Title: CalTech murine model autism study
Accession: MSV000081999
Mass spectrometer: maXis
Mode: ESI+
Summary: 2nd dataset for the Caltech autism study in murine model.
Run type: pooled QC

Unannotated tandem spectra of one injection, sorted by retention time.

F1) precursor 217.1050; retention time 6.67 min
86.073 17
97.994 11
129.070 8
139.995 5
146.995 15
149.965 13
150.970 10
151.935 12
155.976 10
194.998 7
217.106 100

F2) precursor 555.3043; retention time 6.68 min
130.050 14
133.102 15
135.004 12
144.039 14
201.154 12
203.116 13
211.974 14
331.204 16
395.482 13
411.019 17
439.319 19
441.263 15
457.270 16
457.332 29
458.332 13
470.487 14
475.346 32
477.656 15
502.319 16
553.086 12
553.351 16
555.303 100

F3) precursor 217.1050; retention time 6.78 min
117.066 8
121.010 5
126.973 8
128.054 10
131.983 9
132.968 8
133.927 6
150.041 9
150.971 5
152.894 6
152.974 6
159.002 14
167.004 4
169.949 4
173.983 4
174.992 8
183.104 11
184.934 4
189.111 9
192.990 5
194.981 5
217.104 100

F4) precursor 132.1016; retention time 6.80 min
86.096 23
87.100 18
88.018 10
113.965 6
116.069 6
129.060 11
132.100 100

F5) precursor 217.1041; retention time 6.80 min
80.947 7
98.973 7
116.985 8
128.996 6
134.884 7
139.009 10
146.999 5
149.961 5
171.032 8
171.987 5
176.019 8
176.997 6
181.086 10
192.976 10
195.012 14
200.970 7
211.066 6
213.038 7
213.092 10
217.103 100

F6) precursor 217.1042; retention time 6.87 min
95.047 24
116.986 13
139.997 17
156.090 17
170.984 11
175.968 11
176.003 16
183.948 14
192.003 9
192.974 11
194.004 12
194.108 11
194.975 15
207.020 10
209.034 5
213.003 16
217.105 100

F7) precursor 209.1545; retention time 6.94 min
118.965 10
120.082 14
125.985 8
127.957 5
130.996 11
143.996 20
149.004 13
149.062 15
150.066 20
153.898 9
158.005 16
167.012 10
167.083 8
185.041 11
188.014 7
202.958 8
207.032 11
209.155 100

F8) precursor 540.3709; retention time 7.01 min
88.038 9
105.005 14
122.028 14
124.021 14
184.072 10
185.135 10
186.098 11
225.135 12
333.179 11
343.184 11
367.231 10
383.332 33
392.105 10
498.494 37
503.214 19
504.339 14
507.489 10
521.516 10
522.300 14
522.355 34
523.371 12
540.379 100

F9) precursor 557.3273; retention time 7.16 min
81.039 2
85.027 4
94.075 4
115.040 2
130.085 2
133.104 2
145.102 4
161.025 2
164.027 3
251.199 2
275.119 2
335.215 10
380.283 5
396.303 3
427.119 2
483.125 2
496.417 3
503.317 3
526.533 3
533.260 2
542.317 3
557.325 100

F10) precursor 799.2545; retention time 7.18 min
293.101 3
297.126 3
299.144 5
331.102 4
337.088 44
343.096 8
355.099 47
356.098 5
359.093 4
572.594 3
581.211 3
623.221 40
624.220 14
625.223 5
626.219 5
641.228 100
642.238 41
643.234 11
645.216 4
664.249 3
799.256 11

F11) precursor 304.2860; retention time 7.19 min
118.086 3
122.083 13
130.967 5
135.083 6
165.008 6
179.104 11
194.096 6
196.943 5
203.038 4
214.923 3
221.122 5
230.946 4
232.990 3
243.087 4
257.187 5
257.277 3
265.904 3
266.965 6
276.133 4
282.870 6
284.125 4
304.287 100

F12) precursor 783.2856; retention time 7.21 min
86.099 16
129.104 16
132.104 12
184.073 40
277.140 15
297.104 12
299.140 30
309.120 100
310.127 13
337.085 12
355.107 12
356.106 14
454.163 13
485.163 23
486.169 12
594.336 12
607.258 22
608.250 14
641.233 12
666.497 12
780.072 13
783.285 80

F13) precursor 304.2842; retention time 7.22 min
122.082 23
146.976 11
173.047 7
173.959 13
176.974 11
179.105 13
184.077 9
193.012 8
205.088 7
214.010 13
217.046 6
224.100 8
225.028 11
240.122 8
243.090 16
244.997 8
249.174 13
255.995 11
273.170 9
281.988 7
297.965 9
304.282 100

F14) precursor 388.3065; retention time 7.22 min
85.027 67
135.118 13
144.099 17
145.047 19
164.956 11
179.994 9
189.046 14
192.177 13
201.032 15
207.012 11
235.924 14
242.066 9
247.081 12
272.954 12
310.801 10
318.132 9
332.994 9
339.685 10
382.815 12
383.041 12
386.110 11
388.308 100

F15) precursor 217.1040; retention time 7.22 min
80.953 11
114.870 8
132.969 8
133.932 9
147.080 6
157.919 8
199.064 7
207.093 11
217.104 100

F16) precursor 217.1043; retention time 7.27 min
91.054 9
97.103 12
97.990 9
135.924 7
142.957 20
146.995 10
157.968 11
159.007 7
164.044 13
173.163 12
176.023 10
181.034 12
191.063 15
193.990 8
194.985 9
195.032 9
199.041 7
199.135 13
199.196 13
205.101 11
211.989 12
217.105 100

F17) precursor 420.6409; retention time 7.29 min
192.996 7
225.099 10
239.115 18
265.065 8
283.074 10
287.141 32
291.103 11
299.140 100
300.144 35
301.085 17
301.143 10
303.102 9
307.081 20
325.082 30
327.103 7
341.151 20
343.094 25
344.100 13
355.092 26
367.102 10
400.130 55
409.134 36

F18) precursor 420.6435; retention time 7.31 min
210.091 11
216.038 10
227.120 12
228.124 10
239.119 10
265.064 12
269.124 15
282.102 16
287.141 11
299.142 100
300.136 10
307.084 13
325.085 16
337.069 11
342.128 11
343.103 16
344.104 9
349.153 10
361.103 15
385.123 9
400.131 38
409.139 18

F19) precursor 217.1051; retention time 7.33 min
98.066 7
115.945 6
129.052 6
133.930 10
135.928 6
140.003 8
141.000 10
144.002 7
151.964 5
154.022 6
175.086 7
175.928 6
195.002 5
199.099 8
217.104 100

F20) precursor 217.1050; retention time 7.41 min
128.983 6
129.067 10
131.981 11
133.930 19
155.973 4
158.023 9
159.118 10
162.035 12
174.993 15
175.988 6
176.954 18
177.114 9
186.023 7
194.997 9
195.111 10
217.109 100

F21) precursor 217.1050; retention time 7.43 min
98.974 6
120.078 12
131.001 8
131.975 7
133.928 23
133.962 24
134.959 7
140.994 6
151.987 9
158.009 8
165.984 10
167.008 6
173.982 11
191.997 7
192.974 13
193.918 11
195.025 10
198.995 12
217.104 100

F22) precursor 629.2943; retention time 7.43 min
196.100 8
198.118 7
210.084 12
225.099 10
227.069 7
243.110 16
264.962 8
282.134 6
285.122 34
292.074 6
299.138 100
300.142 19
329.152 9
331.164 69
332.173 21
333.172 11
419.084 10
451.744 7
466.293 6
568.981 6
627.551 6
629.303 29

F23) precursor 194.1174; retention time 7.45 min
121.991 6
122.871 3
129.127 6
131.003 4
134.961 4
135.045 27
135.930 5
136.049 3
140.950 4
153.938 7
164.991 5
167.067 10
170.073 7
170.948 8
176.976 3
194.116 100

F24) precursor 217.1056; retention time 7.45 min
80.946 6
81.065 8
100.075 9
135.007 6
135.090 6
140.997 3
152.976 7
172.978 11
174.952 6
176.948 12
176.974 6
190.948 7
217.107 100

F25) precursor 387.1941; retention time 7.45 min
136.063 12
149.063 15
165.991 9
173.131 13
175.016 56
184.943 9
191.006 10
228.052 9
231.077 12
256.960 11
279.079 9
316.157 9
326.110 12
327.165 10
331.136 100
332.132 14
339.011 12
342.932 10
355.021 11
359.099 10
364.024 10
387.196 55

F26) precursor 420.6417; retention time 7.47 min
194.109 11
240.120 16
270.105 12
271.141 23
287.142 33
291.104 11
299.137 100
300.144 12
307.077 15
325.089 48
329.158 12
339.102 13
341.132 11
342.120 11
343.097 32
343.956 12
344.094 14
345.129 12
361.109 16
367.098 14
400.130 39
409.137 41

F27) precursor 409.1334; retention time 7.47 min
126.056 82
132.989 68
136.068 73
183.083 84
185.134 61
197.119 86
219.013 61
251.078 100
256.994 68
269.130 80
278.952 77
281.009 75
288.979 93
299.052 75
330.975 64
338.150 98
340.147 61
341.149 66
347.763 75
365.226 75
386.879 64
407.247 61

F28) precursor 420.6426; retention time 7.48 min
210.045 14
211.116 14
225.104 23
227.123 16
240.123 14
279.079 11
283.073 13
287.142 14
288.143 11
299.139 100
300.138 11
301.088 18
325.090 26
326.089 15
329.154 21
333.075 12
343.094 29
355.088 14
357.122 20
361.114 24
372.083 12
409.139 33

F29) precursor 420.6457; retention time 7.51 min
168.903 13
176.945 16
181.970 13
184.070 15
192.985 22
198.962 13
241.140 23
270.332 14
271.108 19
274.972 27
283.065 15
287.139 36
299.144 100
325.081 28
325.274 15
344.118 17
344.977 13
361.117 30
376.820 16
388.733 16
395.122 16
409.144 15

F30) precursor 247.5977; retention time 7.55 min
107.084 6
110.976 10
119.085 9
135.079 51
139.047 4
140.985 11
155.002 6
156.045 14
158.995 4
161.097 5
169.053 30
173.011 7
178.057 19
181.067 5
202.988 4
214.070 11
227.080 15
233.051 4
236.089 100
245.095 64
245.258 4
246.094 7

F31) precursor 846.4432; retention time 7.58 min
119.085 8
135.080 4
415.212 13
432.241 5
437.194 100
438.197 14

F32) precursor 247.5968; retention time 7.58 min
82.977 11
107.086 29
124.088 21
133.046 10
135.080 65
136.990 19
140.038 14
140.989 22
141.037 21
146.995 15
156.043 20
158.998 20
160.042 19
169.052 53
177.092 16
178.046 17
190.065 14
227.088 15
232.967 11
236.086 92
245.059 19
245.095 100

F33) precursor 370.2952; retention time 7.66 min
85.027 36
98.977 11
144.101 9
150.140 14
151.113 11
212.087 14
220.992 9
222.825 14
241.879 14
253.071 15
253.142 12
262.003 11
263.875 12
268.261 17
279.228 12
280.152 15
285.097 9
311.233 11
338.413 10
355.307 10
368.224 14
370.298 100

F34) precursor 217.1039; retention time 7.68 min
128.982 7
133.927 9
135.923 16
149.018 9
170.993 6
174.959 20
175.991 5
176.977 6
181.026 13
191.085 8
197.916 10
198.189 6
204.015 8
214.016 19
217.104 100

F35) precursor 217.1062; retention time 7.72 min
133.962 10
134.886 4
138.972 10
149.964 7
150.995 10
153.942 7
170.994 11
174.963 8
176.022 6
186.984 8
191.966 7
195.001 5
198.018 9
217.103 100

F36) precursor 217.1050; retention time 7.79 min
74.933 7
113.059 6
134.884 6
134.925 5
135.929 7
147.002 8
149.025 14
151.942 8
152.890 5
159.967 6
174.986 8
176.954 8
177.009 13
183.012 9
189.113 5
194.074 9
195.000 7
197.089 9
199.166 9
217.105 100

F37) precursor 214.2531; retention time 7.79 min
83.022 13
97.992 14
99.119 12
109.103 10
111.118 9
142.952 7
149.938 6
149.968 14
150.900 7
150.972 21
152.988 10
153.043 10
168.955 11
169.992 8
174.954 10
174.982 10
183.981 15
190.935 8
194.998 11
201.017 10
203.020 13
214.250 100

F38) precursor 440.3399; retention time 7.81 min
85.027 37
156.929 14
162.949 14
204.045 14
275.046 16
279.219 15
304.123 27
305.128 14
311.135 14
336.871 14
345.878 15
366.800 14
368.221 18
381.026 19
394.162 15
403.064 24
420.234 15
433.253 26
437.196 16
438.200 100
438.756 17
440.334 71

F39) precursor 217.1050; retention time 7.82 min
135.926 5
140.996 11
146.996 5
158.008 6
173.988 6
174.963 7
187.072 5
187.981 6
191.116 7
192.977 7
195.003 4
205.050 6
206.988 10
211.022 10
217.106 100

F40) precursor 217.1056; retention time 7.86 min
98.970 4
100.987 4
115.960 5
117.019 10
131.973 6
133.935 5
135.922 5
158.021 9
173.074 7
173.990 5
174.955 6
185.097 6
191.028 8
193.003 8
194.944 7
195.020 6
211.920 4
217.104 100

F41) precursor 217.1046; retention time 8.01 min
105.035 9
116.996 10
118.970 9
133.932 13
140.008 9
157.985 9
159.010 9
168.009 10
174.899 5
176.975 6
186.030 7
189.085 7
192.972 6
193.976 7
194.983 7
195.025 6
209.987 5
217.103 100

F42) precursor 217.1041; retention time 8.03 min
98.973 7
133.927 13
133.956 7
134.882 6
135.925 14
148.084 11
151.942 19
152.006 10
153.939 11
176.895 7
176.941 16
192.964 10
197.019 14
199.994 8
217.104 100

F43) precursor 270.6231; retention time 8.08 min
84.071 14
97.063 14
97.103 15
109.065 14
118.923 16
122.912 14
133.969 12
136.932 100
147.054 12
154.941 41
180.049 14
181.055 27
192.965 16
207.015 15
210.970 17
213.778 25
213.880 12
223.981 13
233.943 14
244.180 14
254.232 19
268.101 12

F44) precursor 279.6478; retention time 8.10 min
86.066 28
125.969 27
131.076 27
136.931 54
145.017 27
151.003 47
154.943 27
175.027 34
179.077 38
184.076 67
184.897 26
192.077 37
203.164 27
208.880 27
210.969 26
213.965 27
214.147 35
215.922 34
234.923 42
240.098 100
242.738 35
254.000 37

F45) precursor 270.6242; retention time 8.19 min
90.094 12
118.922 50
136.931 100
138.936 13
139.925 14
149.010 12
154.942 40
162.954 15
165.025 19
169.907 13
172.951 37
192.956 24
193.934 14
210.970 23
211.064 15
228.231 14
228.979 55
229.278 12
230.993 16
241.096 14
262.084 13
262.123 29

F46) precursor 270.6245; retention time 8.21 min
118.921 66
133.004 20
136.066 15
136.931 88
140.924 18
141.047 16
154.943 100
161.030 16
172.949 23
175.145 18
179.037 21
190.052 18
191.042 18
192.923 17
192.957 89
203.177 17
210.965 18
212.984 16
223.000 16
228.978 16
240.098 26
246.993 21

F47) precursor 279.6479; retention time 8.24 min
104.107 64
109.102 21
118.920 33
135.004 29
136.930 18
141.001 23
145.065 21
158.958 20
174.902 23
180.954 36
181.961 24
184.076 100
190.931 24
207.051 21
210.968 47
216.964 21
219.983 23
228.988 25
235.997 20
237.942 36
240.092 24
248.970 24

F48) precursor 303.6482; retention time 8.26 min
79.056 26
91.054 29
104.109 33
117.072 27
118.916 26
120.091 29
136.933 28
137.105 25
142.981 24
146.109 28
154.942 37
158.042 28
178.922 26
184.074 74
197.914 26
206.101 31
212.236 100
216.979 26
253.752 32
262.112 30
272.889 25
276.868 28

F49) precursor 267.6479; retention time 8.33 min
86.100 6
89.061 7
93.066 5
118.919 6
124.997 13
136.935 8
137.130 6
162.954 9
165.004 7
167.042 7
181.029 7
181.051 5
184.073 69
184.878 8
192.956 7
202.898 9
226.010 7
229.145 7
240.098 100
242.106 8
244.027 7
258.144 6

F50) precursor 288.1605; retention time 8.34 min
118.921 15
124.999 24
127.116 16
137.971 17
139.034 15
158.028 19
165.092 14
180.957 25
184.070 100
192.957 15
197.102 15
209.097 15
237.895 17
240.101 67
241.100 27
267.038 17
267.910 20
268.149 27
277.146 62
284.065 17
286.312 22
288.157 31

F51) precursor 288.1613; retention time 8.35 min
75.968 19
112.991 21
124.997 23
164.953 23
180.942 22
180.958 23
185.889 21
199.969 21
208.876 25
240.101 37
243.969 33
252.203 20
266.947 30
267.906 30
268.091 27
268.146 56
270.107 31
275.919 23
277.151 100
278.983 29
286.157 25
288.158 25

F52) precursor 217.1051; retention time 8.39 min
98.986 7
133.966 9
156.894 6
169.010 8
174.078 6
174.105 7
174.955 4
175.003 8
176.974 6
181.905 6
192.960 10
193.996 7
194.988 8
203.116 8
217.108 100

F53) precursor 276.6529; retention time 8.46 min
81.068 100
83.086 31
104.108 53
118.920 37
158.030 45
167.056 36
184.076 67
195.034 19
222.018 35
228.975 47
240.086 30
240.102 28
241.965 35
252.948 37
256.005 37
257.999 20
258.029 20
267.868 45
268.155 28
270.974 24
272.961 19
273.014 16

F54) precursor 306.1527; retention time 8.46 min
104.106 23
112.992 37
118.921 21
125.002 25
131.001 20
136.934 17
148.997 14
166.059 17
167.045 23
168.085 21
177.031 25
184.073 72
192.961 14
200.000 17
210.970 20
239.232 32
254.972 18
267.882 14
277.154 100
284.138 15
296.053 34
300.080 13

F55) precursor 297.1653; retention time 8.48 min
95.085 30
104.106 30
112.990 35
167.043 23
176.060 17
184.076 100
199.932 20
206.925 21
214.940 40
216.978 22
231.930 20
239.230 30
240.100 61
252.951 22
255.006 33
256.004 93
258.009 20
268.146 31
273.009 39
276.137 44
277.154 78
284.030 33

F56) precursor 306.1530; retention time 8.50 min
81.070 20
112.995 27
130.023 18
145.945 18
154.950 28
157.018 31
166.066 25
193.032 19
193.083 25
201.022 23
224.110 21
243.922 49
250.059 19
257.114 21
267.839 23
277.151 100
286.165 48
292.061 26
295.141 23
297.134 23
304.241 26
304.283 35

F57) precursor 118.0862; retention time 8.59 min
94.944 3
118.087 100

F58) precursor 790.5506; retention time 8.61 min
135.120 11
155.007 8
184.073 65
339.288 10
424.028 6
480.310 9
593.145 6
595.745 7
603.528 15
604.536 9
605.554 100
606.462 6
606.492 7
606.556 50
607.563 10
649.522 41
650.531 19
651.526 7
692.562 6
787.658 11
788.615 10
790.542 55

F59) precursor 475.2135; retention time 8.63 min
109.094 4
121.103 4
124.012 4
134.048 4
136.927 8
154.944 5
192.956 6
198.064 4
242.009 5
265.252 5
289.104 4
293.118 5
305.110 4
308.296 20
339.288 100
362.249 5
413.237 5
427.995 5
462.299 10
472.336 5
473.331 5
475.215 36

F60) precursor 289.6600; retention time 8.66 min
104.107 23
112.990 13
135.118 15
149.135 15
163.018 18
165.028 15
168.911 16
170.913 15
184.074 26
196.934 13
197.951 12
206.938 12
215.957 12
226.948 13
240.099 100
241.105 21
254.018 15
255.998 37
265.248 27
280.142 16
284.024 12
288.100 13
